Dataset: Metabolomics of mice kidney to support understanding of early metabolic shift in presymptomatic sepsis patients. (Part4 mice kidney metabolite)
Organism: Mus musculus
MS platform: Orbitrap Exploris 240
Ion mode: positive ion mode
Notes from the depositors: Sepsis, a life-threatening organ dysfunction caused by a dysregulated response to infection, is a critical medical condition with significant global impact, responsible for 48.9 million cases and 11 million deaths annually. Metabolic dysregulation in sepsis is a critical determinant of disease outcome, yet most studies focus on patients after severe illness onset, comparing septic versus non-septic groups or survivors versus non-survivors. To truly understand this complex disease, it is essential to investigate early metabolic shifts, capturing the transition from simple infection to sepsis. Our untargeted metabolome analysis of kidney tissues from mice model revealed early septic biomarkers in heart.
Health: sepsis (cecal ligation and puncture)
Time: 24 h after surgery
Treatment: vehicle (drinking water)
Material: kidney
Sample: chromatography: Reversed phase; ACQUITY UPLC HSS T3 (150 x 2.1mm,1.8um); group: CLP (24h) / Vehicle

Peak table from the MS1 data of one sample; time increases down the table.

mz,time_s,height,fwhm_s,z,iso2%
821.441,412,3.5e5,3,1,-
765.414,412,3.4e5,7,-,-
372.190,413,2.3e6,3,1,-
86.096,413,2.0e6,3,-,-
342.239,413,1.7e6,3,-,-
806.928,413,1.7e6,5,2,-
172.133,413,1.5e6,5,-,-
523.350,413,1.5e6,4,1,-
514.335,413,1.5e6,3,-,-
806.677,413,1.3e6,4,2,-
132.102,413,1.2e6,5,-,-
645.944,413,1.2e6,5,-,-
406.755,413,1.2e6,4,-,-
836.217,413,9.3e5,3,2,-
320.161,413,9.0e5,3,-,-
431.251,413,9.0e5,3,-,-
646.144,413,8.2e5,5,-,-
656.688,413,7.8e5,7,3,-
494.296,413,7.5e5,3,-,-
811.747,413,7.3e5,3,3,-
652.413,413,7.0e5,3,-,-
645.543,413,6.7e5,5,-,-
557.366,413,6.4e5,3,-,-
226.141,413,6.2e5,4,-,-
261.160,413,6.1e5,3,-,-
835.966,413,5.2e5,4,2,-
587.344,413,5.2e5,3,-,-
571.356,413,4.4e5,3,-,-
675.329,413,3.7e5,3,-,-
173.117,413,3.6e5,4,-,-
166.086,413,3.6e5,4,-,-
491.267,413,3.5e5,3,-,-
774.073,413,3.3e5,4,-,-
575.354,413,1.6e6,3,-,-
413.276,413,1.2e6,4,-,-
387.297,413,1.1e6,4,-,-
445.266,413,1.1e6,3,-,-
645.744,413,9.7e5,5,-,-
577.372,413,9.4e5,3,-,-
754.375,413,6.8e5,3,-,-
467.248,413,6.6e5,3,-,-
678.358,413,6.4e5,3,-,-
773.740,413,6.1e5,3,-,-
766.426,413,4.7e5,5,-,-
763.081,413,4.3e5,4,-,-
721.388,413,3.9e5,5,-,-
646.345,413,3.6e5,4,-,-
571.319,414,2.2e6,3,2,-
761.089,414,1.8e6,3,3,-
373.245,414,1.7e6,5,-,-
352.166,414,1.6e6,3,-,-
571.068,414,1.4e6,3,2,-
359.229,414,1.4e6,5,-,-
521.289,414,8.9e5,3,2,-
709.386,414,7.7e5,3,-,-
395.227,414,6.7e5,4,-,-
472.256,414,6.4e5,5,-,-
625.373,414,6.4e5,3,-,-
364.223,414,5.9e5,3,-,-
733.188,414,5.8e5,3,-,-
381.211,414,5.0e5,3,-,-
631.003,415,2.1e6,3,3,-
678.982,415,2.0e6,3,-,-
679.182,415,1.9e6,3,-,-
596.797,415,1.7e6,3,2,-
316.223,415,1.7e6,3,-,-
403.255,415,1.3e6,7,1,-
679.382,415,1.3e6,3,-,-
848.476,415,1.2e6,3,2,-
267.132,415,1.2e6,3,-,-
848.726,415,1.2e6,3,-,-
200.128,415,1.1e6,3,-,-
425.237,415,1.0e6,7,-,-
332.218,415,1.0e6,3,-,-
847.694,415,7.7e5,4,-,-
624.359,415,7.1e5,3,-,-
734.406,415,6.0e5,5,-,-
389.219,415,5.9e5,3,-,-
415.305,415,5.9e5,3,-,-
708.716,415,5.6e5,3,-,-
847.443,415,5.1e5,5,2,-
478.264,415,4.9e5,5,-,-
548.327,415,4.6e5,4,-,-
699.401,415,4.2e5,3,-,-
596.329,415,4.0e5,3,-,-
456.282,415,2.3e6,3,1,-
636.312,415,1.5e6,2,-,-
331.163,415,1.4e6,3,-,-
407.229,415,9.8e5,5,1,-
335.137,415,8.4e5,3,-,-
875.479,415,6.8e5,3,-,-
753.657,415,6.6e5,6,2,-
599.355,415,6.6e5,3,-,-
874.473,415,6.4e5,5,-,-
703.703,415,5.9e5,3,-,-
452.761,415,5.8e5,3,-,-
783.968,415,5.8e5,3,-,-
722.922,415,4.8e5,3,-,-
807.927,415,4.3e5,5,-,-
592.360,415,4.2e5,3,-,-
734.658,415,3.8e5,5,-,-
283.142,415,3.7e5,4,-,-
340.163,416,1.4e6,3,-,-
696.433,416,1.3e6,3,2,-
753.908,416,1.2e6,5,2,-
784.753,416,1.1e6,3,3,-
656.610,416,1.1e6,3,-,-
362.211,416,9.3e5,3,-,-
583.321,416,8.3e5,3,-,-
656.860,416,7.4e5,3,-,-
72.081,416,6.9e5,3,-,-
656.018,416,6.8e5,3,3,-
213.160,416,6.3e5,5,-,-
374.229,416,5.6e5,5,-,-
755.427,416,5.1e5,2,3,-
733.906,416,3.9e5,5,-,-
603.528,416,3.7e5,5,-,-
700.358,416,3.4e5,3,-,-
572.330,416,2.2e6,3,2,-
537.293,416,1.7e6,3,2,-
717.151,416,1.5e6,3,2,-
684.890,416,1.3e6,3,2,-
642.645,416,1.2e6,3,3,-
684.639,416,1.1e6,3,2,-
417.271,416,1.1e6,3,-,-
748.010,416,1.1e6,3,-,-
439.253,416,1.0e6,3,-,-
716.900,416,1.0e6,3,2,-
360.213,416,5.8e5,5,-,-
822.474,416,5.4e5,3,-,-
934.007,416,5.3e5,3,2,-
578.375,416,3.7e5,5,-,-
343.165,417,1.8e6,5,-,-
747.808,417,1.4e6,3,-,-
766.925,417,1.1e6,3,2,-
747.608,417,1.1e6,3,-,-
457.243,417,1.0e6,3,-,-
767.176,417,9.4e5,3,-,-
613.742,417,8.9e5,3,-,-
613.943,417,8.5e5,3,-,-
276.181,417,8.2e5,3,-,-
747.407,417,8.1e5,4,-,-
934.260,417,7.7e5,3,2,-
748.210,417,6.9e5,3,-,-
740.412,417,6.0e5,3,3,-
835.462,417,5.3e5,4,-,-
578.329,417,5.3e5,3,2,-
408.214,417,5.1e5,3,-,-
734.911,417,5.0e5,4,2,-
613.541,417,4.5e5,3,-,-
498.804,417,4.3e5,4,2,-
227.175,417,3.9e5,3,-,-
544.346,418,1.3e6,3,-,-
662.351,418,8.3e5,3,1,-
394.234,418,6.2e5,3,-,-
583.369,418,5.7e5,3,-,-
702.646,418,4.8e5,3,-,-
569.828,418,4.2e5,3,-,-
658.360,418,4.0e5,5,-,-
614.797,418,4.0e5,3,-,-
451.256,418,1.8e6,3,-,-
391.177,418,1.5e6,3,-,-
435.207,418,1.4e6,3,1,-
473.238,418,1.2e6,3,-,-
380.218,418,1.0e6,3,-,-
364.223,418,8.9e5,3,-,-
933.346,418,8.8e5,3,-,-
547.088,418,8.4e5,3,-,-
180.102,418,8.4e5,3,-,-
626.596,418,8.3e5,3,-,-
589.983,418,7.2e5,3,3,-
728.780,418,5.8e5,3,3,-
626.346,418,5.4e5,3,2,-
794.378,418,4.6e5,3,2,-
933.170,418,4.1e5,3,-,-
755.089,418,3.7e5,5,-,-
402.200,418,3.7e5,3,-,-
386.205,418,3.5e5,6,-,-
739.397,418,3.3e5,3,-,-
88.076,418,3.3e5,116,-,-
437.240,419,2.3e6,3,1,-
459.222,419,2.2e6,3,-,-
437.274,419,1.8e6,3,1,-
366.203,419,1.0e6,3,-,-
536.338,419,9.4e5,3,2,-
763.673,419,9.1e5,3,-,-
346.234,419,7.7e5,5,-,-
933.406,419,5.7e5,3,-,-
408.250,419,5.5e5,6,-,-
933.583,419,3.9e5,3,-,-
500.344,419,3.6e5,3,-,-
368.216,419,3.3e5,7,-,-
384.192,419,3.3e5,5,-,-
569.378,420,2.1e6,3,2,-
311.142,420,1.7e6,3,-,-
610.939,420,9.9e5,3,-,-
320.207,420,9.2e5,3,-,-
708.803,420,8.5e5,3,-,-
763.923,420,8.3e5,3,-,-
538.306,420,7.9e5,3,-,-
